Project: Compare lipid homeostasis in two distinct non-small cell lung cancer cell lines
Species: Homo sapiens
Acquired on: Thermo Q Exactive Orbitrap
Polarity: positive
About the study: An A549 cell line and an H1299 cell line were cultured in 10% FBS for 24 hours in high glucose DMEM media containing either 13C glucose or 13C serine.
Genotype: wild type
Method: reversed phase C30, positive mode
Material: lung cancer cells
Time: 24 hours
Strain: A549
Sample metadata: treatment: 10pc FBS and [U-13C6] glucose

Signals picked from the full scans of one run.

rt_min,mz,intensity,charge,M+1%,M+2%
25.61,960.964,1.9e5,-,-,-
25.62,923.907,1.2e6,1,57,59
25.62,917.885,1.2e6,1,91,-
25.62,946.915,6.2e5,-,-,-
25.62,927.922,6.1e5,1,77,89
25.62,773.731,1.8e5,-,-,-
25.64,906.848,1.0e6,1,63,-
25.64,915.879,9.0e5,1,90,-
25.64,931.935,6.3e5,1,61,74
25.64,950.929,6.0e5,-,-,-
25.64,781.692,2.0e5,-,-,-
25.64,776.685,2.0e5,-,-,-
25.64,635.489,1.9e5,-,-,-
25.65,705.661,1.8e5,-,-,-
25.67,959.962,2.7e5,-,-,-
25.67,1027.962,1.9e5,-,-,-
25.68,998.924,2.6e5,-,-,-
25.70,936.952,2.5e5,1,62,-
25.71,895.884,9.6e5,1,54,76
25.71,899.897,6.8e5,1,69,80
25.72,893.876,8.7e5,1,83,-
25.72,908.860,7.9e5,-,-,-
25.72,903.911,7.2e5,1,72,79
25.72,889.864,5.9e5,1,78,-
25.72,902.906,5.6e5,-,-,-
25.72,907.925,4.2e5,1,48,70
25.72,887.856,3.4e5,1,84,-
25.72,935.950,2.3e5,-,-,-
25.72,615.488,2.0e5,-,-,-
25.74,883.843,8.1e5,1,71,71
25.74,891.870,7.2e5,1,83,-
25.75,1069.960,2.7e5,-,-,-
25.75,400.254,1.9e5,-,-,-
25.75,799.739,1.8e5,-,-,-
25.77,492.405,2.3e5,-,-,-
25.78,772.690,4.5e5,-,-,-
25.78,951.887,4.0e5,-,-,-
25.78,1065.944,3.0e5,1,64,92
25.80,1063.938,2.3e5,1,101,-
25.80,881.659,1.9e5,-,-,-
25.80,694.718,1.9e5,-,-,-
25.80,269.211,1.8e5,-,-,-
25.81,770.680,2.2e5,-,-,-
25.81,1017.934,2.2e5,-,-,-
25.81,239.149,1.8e5,-,-,-
25.82,773.692,4.0e5,-,-,-
25.82,797.687,2.2e5,-,-,-
25.82,797.723,2.1e5,-,-,-
25.84,1038.930,2.2e5,-,-,-
25.85,609.593,2.6e5,-,-,-
25.87,1000.874,2.8e5,-,-,-
25.87,847.655,2.2e5,-,-,-
25.87,1009.967,1.9e5,-,-,-
25.88,722.527,2.2e5,-,-,-
25.88,694.496,1.8e5,-,-,-
25.88,937.695,1.8e5,-,-,-
25.89,816.718,2.4e5,-,-,-
25.89,709.612,2.1e5,-,-,-
25.89,673.529,1.9e5,-,-,-
25.91,815.779,1.8e5,-,-,-
25.92,1247.167,2.1e5,-,-,-
25.92,755.742,2.1e5,-,-,-
25.94,781.692,1.9e5,-,-,-
25.95,1041.934,3.6e5,-,-,-
25.96,519.405,2.3e5,-,-,-
25.98,461.194,2.6e5,-,-,-
25.98,1037.924,2.1e5,1,84,-
25.99,297.082,2.7e5,-,-,-
25.99,905.699,1.9e5,-,-,-
26.01,715.634,2.6e5,-,-,-
26.02,1039.932,2.5e5,-,-,-
26.02,1008.962,2.1e5,-,-,-
26.02,996.913,1.9e5,-,-,-
26.04,1026.956,2.7e5,1,66,-
26.04,1068.964,1.9e5,-,-,-
26.04,817.721,1.9e5,-,-,-
26.06,326.313,2.1e5,-,-,-
26.06,1246.162,1.9e5,-,-,-
26.06,813.717,1.9e5,-,-,-
26.06,384.275,1.8e5,-,-,-
26.08,875.680,7.5e5,-,-,-
26.08,723.709,2.1e5,-,-,-
26.08,732.547,2.1e5,-,-,-
26.08,519.405,2.0e5,-,-,-
26.08,1067.959,1.9e5,-,-,-
26.09,645.629,6.4e5,-,-,-
26.09,1044.955,3.2e5,1,66,-
26.09,1069.966,2.1e5,-,-,-
26.09,786.708,1.9e5,-,-,-
26.11,437.345,2.7e5,-,-,-
26.11,309.227,2.3e5,-,-,-
26.11,867.849,2.1e5,1,66,-
26.11,724.730,2.1e5,1,65,-
26.11,815.736,2.0e5,-,-,-
26.12,1018.947,2.9e5,-,-,-
26.12,776.685,2.3e5,-,-,-
26.12,694.496,2.1e5,-,-,-
26.12,921.700,1.9e5,-,-,-
26.15,466.380,1.9e5,-,-,-
26.16,1002.968,2.7e5,-,-,-
26.16,606.970,2.5e5,-,-,-
26.16,554.348,2.4e5,-,-,-
26.16,315.253,1.8e5,-,-,-
26.18,1017.945,2.9e5,-,-,-
26.18,356.228,2.7e5,-,-,-
26.19,989.922,8.1e5,1,97,98
26.19,996.948,3.6e5,-,-,-
26.19,988.920,3.4e5,-,-,-
26.19,568.566,2.0e5,-,-,-
26.19,695.694,1.9e5,-,-,-
26.19,689.563,1.8e5,-,-,-
26.20,971.933,6.1e5,1,90,-
26.20,674.592,3.8e5,-,-,-
26.20,1001.964,3.3e5,-,-,-
26.20,859.684,2.5e5,-,-,-
26.20,479.320,2.1e5,-,-,-
26.20,987.917,2.1e5,-,-,-
26.22,974.944,5.6e5,-,-,-
26.22,997.951,3.9e5,1,72,88
26.22,1019.953,3.4e5,1,75,87
26.22,537.506,2.0e5,-,-,-
26.23,960.896,5.5e5,-,-,-
26.23,788.723,2.6e5,-,-,-
26.25,696.667,8.0e5,-,-,-
26.25,975.948,6.8e5,1,76,84
26.25,969.930,5.1e5,1,92,-
26.25,995.948,4.5e5,-,-,-
26.25,962.901,4.2e5,-,-,-
26.25,979.961,4.2e5,1,72,83
26.25,1003.972,2.6e5,-,-,-
26.25,799.739,2.1e5,-,-,-
26.25,490.385,2.0e5,-,-,-
26.26,973.939,7.5e5,-,-,-
26.26,673.589,6.2e5,-,-,-
26.26,275.164,2.5e5,-,-,-
26.26,757.696,2.1e5,-,-,-
26.28,720.622,2.3e5,-,-,-
26.28,1005.980,2.3e5,-,-,-
26.29,727.714,6.6e5,-,-,-
26.29,961.898,4.3e5,-,-,-
26.29,1023.969,2.1e5,-,-,-
26.30,724.730,1.8e5,-,-,-
26.32,949.927,5.5e5,-,-,-
26.32,943.911,3.1e5,-,-,-
26.32,830.771,2.8e5,-,-,-
26.32,955.952,2.7e5,-,-,-
26.32,1026.957,2.6e5,-,-,-
26.32,1312.191,2.4e5,-,-,-
26.32,957.959,2.3e5,1,94,-
26.32,548.928,1.9e5,-,-,-
26.33,418.331,3.9e5,-,-,-
26.35,952.941,2.7e5,-,-,-
26.35,651.667,2.4e5,-,-,-
26.35,651.640,2.3e5,-,-,-
26.35,235.067,2.0e5,-,-,-
26.36,953.945,3.3e5,1,70,-
26.36,935.882,2.8e5,-,-,-
26.36,210.205,2.4e5,-,-,-
26.36,697.588,2.3e5,-,-,-
26.36,367.269,2.1e5,-,-,-
26.36,273.097,1.8e5,-,-,-
26.36,326.313,1.8e5,-,-,-
26.37,939.898,6.1e5,1,67,-
26.37,944.914,2.3e5,-,-,-
26.37,402.357,2.1e5,-,-,-
26.39,672.640,3.4e5,-,-,-
26.39,938.895,3.2e5,-,-,-
26.39,400.254,2.4e5,-,-,-
26.40,776.716,4.2e5,1,66,-
26.40,945.917,4.2e5,1,70,-
26.40,791.735,2.2e5,-,-,-
26.40,424.212,1.8e5,-,-,-
26.42,941.904,4.4e5,1,62,-
26.42,950.933,4.3e5,1,80,-
26.42,934.879,4.0e5,-,-,-
26.42,755.743,1.9e5,-,-,-
26.43,1040.971,2.1e5,-,-,-
26.46,577.448,3.9e5,-,-,-
26.46,773.695,2.6e5,-,-,-
26.46,1246.163,2.3e5,1,85,-
26.46,757.698,2.1e5,-,-,-
26.46,551.241,2.1e5,-,-,-
26.47,936.894,6.7e5,1,84,-
26.47,799.738,2.7e5,-,-,-
26.47,925.921,2.6e5,-,-,-
26.47,781.692,2.2e5,-,-,-
26.47,923.916,2.1e5,-,-,-
26.47,609.593,1.9e5,-,-,-
26.47,326.262,1.9e5,-,-,-
26.49,442.337,4.2e5,-,-,-
26.49,952.889,2.6e5,-,-,-
26.49,801.727,2.4e5,-,-,-
26.49,440.358,1.8e5,-,-,-
26.50,642.602,8.2e5,-,-,-
26.50,927.929,2.6e5,-,-,-
26.50,732.547,2.2e5,-,-,-
26.50,1041.934,1.9e5,-,-,-
26.53,565.537,1.8e5,-,-,-
26.54,500.379,2.8e5,-,-,-
26.54,1312.192,2.6e5,-,-,-
